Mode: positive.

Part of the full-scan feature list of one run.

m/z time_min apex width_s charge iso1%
257.139 17.12 1.4e1 4 - -
601.535 17.13 3.8e1 8 - -
512.517 17.13 3.6e1 6 - -
718.709 17.13 3.4e1 6 - -
665.691 17.13 3.2e1 6 - -
645.611 17.13 3.0e1 11 - -
494.473 17.13 2.6e1 6 - -
561.517 17.13 2.6e1 6 - -
598.637 17.13 2.5e1 9 - -
530.831 17.13 2.3e1 6 - -
508.936 17.13 1.9e1 4 - -
666.821 17.13 1.6e1 6 - -
614.570 17.14 3.9e1 6 - -
597.605 17.14 3.7e1 3 - -
422.334 17.14 2.3e1 4 - -
770.832 17.14 2.2e1 7 - -
571.509 17.14 2.0e1 3 - -
522.502 17.15 4.1e1 7 - -
587.530 17.15 2.6e1 6 - -
774.783 17.15 1.3e1 4 - -
548.518 17.16 4.7e1 14 - -
677.654 17.16 3.9e1 6 - -
539.536 17.16 3.7e1 11 - -
146.984 17.16 3.7e1 16 - -
535.497 17.16 3.3e1 11 - -
675.654 17.16 2.8e1 7 - -
523.499 17.16 2.4e1 4 - -
705.707 17.16 2.4e1 3 - -
490.430 17.16 1.5e1 6 - -
243.128 17.16 1.3e1 5 - -
635.627 17.17 5.1e1 8 - -
605.576 17.17 5.1e1 5 - -
487.366 17.17 4.5e1 7 - -
508.483 17.17 3.6e1 10 1 48
401.942 17.17 3.6e1 12 - -
716.697 17.17 3.4e1 5 1 65
547.494 17.17 2.3e1 3 - -
634.867 17.17 2.2e1 4 - -
557.470 17.17 2.0e1 6 - -
450.389 17.17 1.6e1 3 - -
733.721 17.17 1.4e1 4 - -
649.633 17.18 5.3e1 6 - -
129.987 17.18 4.0e1 3 - -
229.141 17.18 3.7e1 10 - -
703.697 17.18 3.3e1 8 - -
569.467 17.18 1.8e1 4 - -
440.952 17.18 1.7e1 10 - -
259.154 17.18 1.5e1 4 - -
572.507 17.18 3.0e1 7 - -
532.488 17.18 2.7e1 7 - -
570.470 17.18 1.9e1 4 - -
103.956 17.18 1.8e1 13 - -
709.721 17.18 1.8e1 5 - -
519.455 17.18 1.7e1 5 - -
173.079 17.18 1.1e1 4 - -
619.596 17.19 4.7e1 10 - -
362.931 17.19 4.1e1 8 - -
595.605 17.19 4.0e1 3 - -
553.545 17.19 3.7e1 10 - -
625.643 17.19 3.5e1 7 - -
575.526 17.19 3.1e1 13 - -
520.486 17.19 3.1e1 17 - -
464.394 17.19 2.5e1 7 - -
728.707 17.19 2.3e1 7 - -
702.686 17.20 4.5e1 12 - -
600.548 17.20 3.9e1 3 - -
589.542 17.20 3.8e1 17 - -
560.515 17.20 3.7e1 22 - -
537.510 17.20 3.6e1 12 - -
694.704 17.20 3.5e1 8 - -
510.494 17.20 3.4e1 8 - -
691.693 17.20 2.9e1 4 - -
569.580 17.20 2.8e1 4 - -
938.773 17.20 1.2e1 3 - -
368.392 17.21 4.5e1 3 - -
607.609 17.21 3.9e1 4 - -
531.382 17.21 3.8e1 7 - -
534.499 17.21 3.6e1 26 - -
629.572 17.21 3.3e1 13 - -
659.617 17.21 2.5e1 6 - -
541.547 17.21 2.2e1 6 - -
625.534 17.21 2.1e1 5 - -
506.470 17.21 1.8e1 4 - -
518.461 17.21 1.8e1 5 - -
859.610 17.22 5.4e1 10 - -
595.595 17.22 5.0e1 14 - -
674.645 17.22 5.0e1 13 - -
656.614 17.22 3.7e1 23 - -
684.637 17.22 3.1e1 5 - -
605.898 17.22 2.7e1 12 - -
639.661 17.22 2.6e1 7 - -
509.478 17.22 2.3e1 11 - -
359.233 17.22 1.9e1 6 - -
581.585 17.23 4.6e1 6 - -
420.323 17.23 4.1e1 8 - -
567.565 17.23 3.7e1 10 - -
563.533 17.23 3.6e1 9 - -
512.512 17.23 3.2e1 5 - -
643.606 17.23 2.9e1 6 - -
537.912 17.23 2.3e1 11 - -
112.089 17.23 2.2e1 9 - -
626.665 17.23 2.1e1 3 - -
136.024 17.23 1.2e1 10 - -
591.562 17.23 4.6e1 9 - -
607.584 17.23 4.2e1 5 - -
146.980 17.23 2.3e1 5 - -
569.851 17.23 2.0e1 4 - -
870.766 17.23 1.9e1 3 - -
304.300 17.23 1.5e1 9 - -
906.820 17.23 1.5e1 5 - -
717.532 17.23 1.2e1 5 - -
621.613 17.24 4.6e1 14 - -
587.521 17.24 2.8e1 10 - -
519.459 17.24 1.4e1 5 - -
688.666 17.25 5.4e1 13 - -
593.574 17.25 4.8e1 7 - -
597.610 17.25 4.6e1 4 - -
566.888 17.25 2.9e1 4 - -
523.512 17.25 2.3e1 6 - -
701.406 17.25 1.5e1 5 - -
600.538 17.26 3.9e1 3 - -
628.577 17.26 3.6e1 4 - -
498.903 17.26 3.3e1 21 - -
422.345 17.26 3.2e1 4 - -
677.678 17.26 2.9e1 5 - -
619.440 17.26 2.8e1 5 - -
494.471 17.26 2.8e1 6 - -
712.666 17.26 2.7e1 13 - -
675.643 17.26 2.6e1 5 - -
667.694 17.26 2.0e1 6 - -
719.720 17.26 2.0e1 6 - -
197.978 17.27 1.9e1 4 - -
492.447 17.27 1.8e1 3 - -
635.632 17.28 5.4e1 9 - -
362.925 17.28 4.9e1 11 - -
704.703 17.28 4.8e1 24 - -
623.635 17.28 4.4e1 11 - -
609.620 17.28 4.4e1 5 - -
583.596 17.28 3.9e1 14 - -
586.536 17.28 3.3e1 8 - -
670.629 17.28 3.0e1 5 - -
623.430 17.28 2.8e1 3 - -
612.642 17.28 2.7e1 8 - -
515.366 17.28 2.5e1 5 - -
752.517 17.28 2.5e1 6 - -
541.551 17.28 2.1e1 9 - -
505.449 17.28 1.9e1 3 - -
484.489 17.28 1.8e1 7 - -
841.791 17.28 1.8e1 7 - -
768.736 17.28 1.3e1 5 - -
713.679 17.28 1.2e1 4 - -
129.989 17.29 5.2e1 6 - -
700.675 17.29 3.9e1 6 1 63
627.558 17.29 3.2e1 8 - -
215.124 17.29 2.8e1 5 - -
414.267 17.29 1.7e1 7 - -
468.450 17.29 1.1e1 7 - -
579.565 17.29 4.4e1 8 - -
619.591 17.29 4.0e1 5 - -
304.973 17.29 3.7e1 26 - -
682.652 17.29 3.6e1 4 - -
718.726 17.29 3.2e1 8 - -
584.607 17.29 3.1e1 5 - -
702.853 17.29 2.7e1 7 - -
770.837 17.29 2.5e1 3 - -
102.091 17.29 2.5e1 15 - -
673.880 17.29 2.0e1 3 - -
838.850 17.29 1.4e1 5 - -
607.417 17.29 1.3e1 4 - -
689.664 17.30 3.4e1 9 - -
613.542 17.30 3.3e1 7 - -
572.516 17.30 2.8e1 5 - -
537.903 17.30 2.5e1 4 - -
544.485 17.30 2.0e1 14 - -
709.708 17.30 1.8e1 5 - -
736.782 17.30 1.7e1 5 - -
259.152 17.30 1.6e1 13 - -
170.098 17.30 1.1e1 3 - -
574.531 17.31 4.7e1 13 - -
577.545 17.31 4.1e1 18 - -
575.412 17.31 3.6e1 20 - -
534.491 17.31 3.5e1 8 - -
566.894 17.31 3.2e1 4 - -
215.129 17.31 3.0e1 7 - -
217.107 17.31 2.2e1 11 - -
482.458 17.31 2.2e1 4 - -
514.525 17.31 1.6e1 3 - -
565.547 17.32 4.4e1 18 - -
522.506 17.32 4.4e1 5 - -
628.579 17.32 4.4e1 3 - -
422.344 17.32 3.6e1 9 - -
607.431 17.32 2.7e1 5 - -
471.325 17.32 2.2e1 12 - -
641.677 17.32 1.5e1 4 - -
767.729 17.32 1.4e1 4 - -
136.023 17.32 1.3e1 5 - -
841.805 17.32 1.2e1 5 - -
146.984 17.33 2.6e1 3 - -
750.775 17.33 1.5e1 4 - -
614.565 17.34 4.7e1 3 - -
362.931 17.34 4.5e1 3 - -
627.548 17.34 3.2e1 4 - -
671.648 17.34 2.2e1 3 - -
649.650 17.34 3.3e1 4 - -
693.710 17.34 3.0e1 11 - -
535.493 17.34 2.8e1 5 - -
679.700 17.34 2.4e1 2 - -
760.734 17.35 2.8e1 8 - -
532.496 17.35 2.3e1 8 - -
702.673 17.36 4.2e1 2 - -
708.748 17.36 2.9e1 5 - -
533.480 17.36 2.3e1 5 - -
523.485 17.36 2.0e1 3 - -
685.634 17.36 1.8e1 7 - -
569.861 17.36 1.3e1 5 - -
182.190 17.37 3.4e1 29 - -
691.689 17.37 3.2e1 8 - -
732.739 17.37 2.7e1 4 - -
673.888 17.37 2.5e1 8 - -
687.669 17.37 2.3e1 6 - -
513.530 17.37 1.7e1 4 - -
469.926 17.38 4.9e1 22 - -
537.518 17.38 3.6e1 9 - -
573.506 17.38 3.1e1 14 - -
728.712 17.38 2.5e1 5 - -
726.705 17.38 2.0e1 6 - -
744.740 17.38 1.7e1 6 - -
684.201 17.39 4.4e1 7 - -
520.484 17.39 2.7e1 7 - -
557.471 17.39 1.8e1 5 - -
626.595 17.40 5.0e1 3 - -
524.515 17.40 4.7e1 18 - -
561.515 17.40 2.9e1 5 - -
498.497 17.40 2.4e1 7 - -
773.786 17.40 1.8e1 6 - -
495.467 17.40 1.4e1 6 - -
103.957 17.40 1.4e1 6 - -
607.594 17.40 5.3e1 24 - -
658.628 17.40 5.2e1 5 - -
621.619 17.40 4.8e1 8 - -
546.505 17.40 3.4e1 3 - -
587.524 17.40 3.0e1 4 - -
506.463 17.40 2.5e1 13 - -
456.307 17.40 2.4e1 3 - -
545.484 17.40 1.7e1 6 - -
698.216 17.41 4.1e1 6 1 63
455.313 17.41 3.7e1 9 - -
512.524 17.41 2.9e1 4 - -
643.596 17.41 2.9e1 5 - -
539.529 17.41 2.8e1 4 - -
702.873 17.41 2.7e1 4 - -
612.535 17.41 2.7e1 4 - -
639.648 17.41 2.6e1 7 - -
433.329 17.41 1.9e1 9 - -
507.475 17.41 1.8e1 4 - -
690.154 17.41 1.5e1 5 - -
338.345 17.42 5.1e1 8 - -
614.550 17.42 4.4e1 6 - -
600.543 17.42 3.8e1 7 - -
730.710 17.42 3.6e1 21 - -
512.511 17.42 3.4e1 7 - -
699.210 17.42 2.8e1 4 - -
689.165 17.42 2.3e1 8 - -
521.471 17.42 2.2e1 7 - -
236.979 17.42 1.7e1 9 - -
569.850 17.42 1.6e1 6 - -
687.208 17.42 1.4e1 6 - -
554.416 17.42 1.1e1 4 - -
647.631 17.43 3.7e1 5 - -
551.531 17.43 3.6e1 25 - -
508.485 17.43 3.1e1 12 - -
569.461 17.43 1.6e1 3 - -
686.653 17.44 4.3e1 5 - -
661.648 17.44 3.1e1 9 - -
685.202 17.44 2.8e1 5 - -
547.494 17.44 2.7e1 12 - -
812.825 17.44 1.4e1 4 - -
588.544 17.45 5.4e1 7 - -
510.502 17.45 4.1e1 13 - -
651.660 17.45 3.9e1 11 - -
684.648 17.45 3.5e1 13 - -
634.880 17.45 3.1e1 3 - -
659.626 17.45 2.8e1 16 - -
464.411 17.45 1.5e1 4 - -
339.341 17.45 1.2e1 4 - -
503.423 17.45 1.1e1 6 - -
595.604 17.45 4.7e1 4 - -
645.608 17.45 3.3e1 11 - -
699.222 17.45 2.1e1 7 - -
644.909 17.45 1.4e1 4 - -
685.437 17.45 1.4e1 5 - -
652.673 17.46 5.2e1 7 - -
637.641 17.46 5.1e1 15 - -
688.677 17.46 5.0e1 4 - -
581.577 17.46 4.8e1 17 - -
716.699 17.46 3.7e1 8 - -
686.193 17.46 2.7e1 5 - -
508.930 17.46 2.2e1 6 - -
576.921 17.46 1.5e1 5 - -
470.469 17.46 1.4e1 5 - -
702.687 17.47 4.7e1 8 - -
598.637 17.47 2.3e1 4 - -
513.528 17.47 1.5e1 4 - -
616.577 17.48 5.3e1 21 - -
692.687 17.48 4.7e1 4 - -
591.561 17.48 4.6e1 20 - -
628.573 17.48 4.2e1 9 - -
639.670 17.48 3.9e1 8 - -
572.512 17.48 3.1e1 8 - -
556.576 17.48 2.6e1 7 - -
687.657 17.48 2.6e1 5 - -
734.781 17.49 3.5e1 7 - -
455.310 17.49 3.5e1 10 - -
642.585 17.49 3.4e1 5 - -
706.700 17.49 3.2e1 8 - -
146.982 17.49 2.6e1 12 - -
634.866 17.49 2.4e1 2 - -
304.297 17.49 1.6e1 8 - -
124.088 17.49 1.5e1 16 - -
170.099 17.49 1.3e1 8 - -
644.612 17.50 5.2e1 12 - -
540.545 17.50 5.2e1 23 - -
588.541 17.50 4.8e1 5 - -
586.536 17.50 3.5e1 6 - -
611.638 17.50 2.5e1 7 - -
528.549 17.50 1.9e1 6 - -
614.559 17.50 4.8e1 7 - -
534.495 17.50 4.7e1 5 - -
589.547 17.50 4.4e1 15 - -
670.629 17.50 3.6e1 10 - -
600.538 17.50 3.4e1 6 - -
712.670 17.50 3.1e1 7 - -
730.722 17.50 2.9e1 5 - -
355.275 17.50 2.3e1 5 - -
326.874 17.50 2.1e1 3 - -
519.468 17.50 1.9e1 7 - -
700.665 17.51 4.3e1 3 - -
692.706 17.51 4.3e1 4 - -
575.528 17.51 2.9e1 6 - -
696.657 17.51 2.3e1 4 - -
705.842 17.51 1.2e1 7 - -
824.562 17.51 1.2e1 4 - -
491.445 17.51 1.1e1 5 - -
686.652 17.52 4.9e1 7 - -
469.920 17.52 4.6e1 7 - -
522.503 17.52 3.6e1 11 - -
532.489 17.52 2.9e1 9 - -
520.491 17.52 2.9e1 7 - -
518.460 17.52 2.2e1 6 - -
657.607 17.52 2.0e1 6 - -
977.776 17.52 1.6e1 5 - -
574.540 17.53 3.8e1 8 - -
601.539 17.53 3.8e1 32 - -
563.526 17.53 3.6e1 10 - -
617.579 17.53 3.5e1 11 - -
718.719 17.53 3.4e1 7 - -
770.850 17.53 2.5e1 4 - -
717.690 17.53 1.8e1 5 - -
338.341 17.54 5.2e1 7 - -
567.558 17.54 4.8e1 9 - -
605.583 17.54 4.1e1 8 - -
581.587 17.54 4.0e1 5 - -
102.090 17.54 2.0e1 4 - -
715.680 17.54 1.9e1 7 - -
702.874 17.54 1.8e1 4 - -
544.486 17.54 1.8e1 5 - -
746.758 17.54 1.6e1 4 - -
609.608 17.55 4.4e1 17 - -
619.590 17.55 4.1e1 12 - -
704.694 17.55 3.9e1 10 - -
229.143 17.55 3.8e1 11 - -
520.477 17.55 3.1e1 8 - -
561.515 17.55 2.6e1 7 - -
689.677 17.55 2.4e1 5 - -
1023.668 17.55 1.9e1 5 - -
570.461 17.55 1.1e1 4 - -
560.516 17.56 4.4e1 13 - -
419.312 17.56 3.2e1 4 - -
542.555 17.56 3.1e1 4 - -
575.516 17.56 3.0e1 5 - -
543.460 17.56 1.6e1 5 - -
737.755 17.56 1.4e1 5 - -
562.530 17.56 5.2e1 12 - -
588.548 17.56 4.6e1 5 - -
680.700 17.56 3.7e1 5 - -
508.479 17.56 3.3e1 8 - -
639.655 17.56 2.9e1 14 - -
545.475 17.56 2.2e1 3 - -
112.089 17.56 2.1e1 13 - -
668.698 17.56 2.1e1 4 - -
534.505 17.57 4.3e1 5 - -
577.544 17.57 4.1e1 5 - -
526.529 17.57 3.8e1 11 - -
541.547 17.57 2.3e1 8 - -
530.838 17.57 2.3e1 14 - -
217.108 17.57 2.2e1 4 - -
626.664 17.58 1.9e1 4 - -
559.488 17.58 1.9e1 7 - -
701.665 17.58 1.8e1 5 - -
482.456 17.58 1.6e1 4 - -
